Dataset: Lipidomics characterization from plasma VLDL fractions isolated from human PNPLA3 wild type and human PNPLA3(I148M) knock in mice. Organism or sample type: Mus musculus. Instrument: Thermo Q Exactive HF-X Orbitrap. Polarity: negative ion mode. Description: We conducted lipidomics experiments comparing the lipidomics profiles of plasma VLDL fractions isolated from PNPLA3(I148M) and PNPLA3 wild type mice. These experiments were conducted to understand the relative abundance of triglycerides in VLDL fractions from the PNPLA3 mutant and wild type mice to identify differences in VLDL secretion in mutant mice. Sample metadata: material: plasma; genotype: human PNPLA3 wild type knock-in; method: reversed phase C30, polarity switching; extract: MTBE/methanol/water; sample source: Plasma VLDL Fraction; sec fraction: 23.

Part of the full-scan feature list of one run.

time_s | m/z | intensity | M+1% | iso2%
3 | 352.8542 | 1.0e7 | - | -
3 | 660.7108 | 1.0e7 | - | -
3 | 469.7818 | 9.5e6 | - | -
3 | 557.8345 | 2.9e6 | - | -
3 | 202.9287 | 1.0e6 | - | -
3 | 215.1147 | 5.1e5 | - | -
3 | 245.9840 | 3.0e5 | - | -
4 | 235.9262 | 3.6e7 | 3 | 2
4 | 231.9317 | 2.9e7 | - | -
4 | 346.8724 | 2.2e7 | - | -
4 | 348.8700 | 1.6e7 | - | -
4 | 249.9776 | 1.2e7 | 5 | -
4 | 215.8684 | 8.9e6 | - | -
4 | 225.8973 | 7.1e6 | - | -
4 | 257.9393 | 5.8e6 | - | -
4 | 207.8366 | 5.8e6 | - | -
4 | 299.9194 | 3.8e6 | - | -
4 | 207.9310 | 3.4e6 | - | -
4 | 233.9305 | 2.8e6 | - | -
4 | 232.9315 | 2.6e6 | - | -
4 | 227.8944 | 2.5e6 | - | -
4 | 390.8710 | 1.8e6 | - | -
4 | 426.9685 | 1.7e6 | - | -
4 | 303.9139 | 1.6e6 | 16 | -
4 | 206.9724 | 1.5e6 | - | -
4 | 229.9373 | 1.5e6 | - | -
4 | 243.1101 | 1.2e6 | - | -
4 | 248.9853 | 1.2e6 | - | -
4 | 242.9436 | 1.1e6 | - | -
4 | 357.1033 | 1.1e6 | - | -
4 | 289.1155 | 6.3e5 | - | -
4 | 229.0942 | 5.5e5 | - | -
4 | 209.9266 | 5.2e5 | - | -
4 | 247.9832 | 5.0e5 | - | -
4 | 371.9016 | 4.8e5 | - | -
4 | 328.9041 | 4.2e5 | - | -
4 | 362.8761 | 4.2e5 | - | -
4 | 315.0927 | 4.0e5 | - | -
4 | 247.1052 | 3.5e5 | - | -
4 | 226.9658 | 3.4e5 | - | -
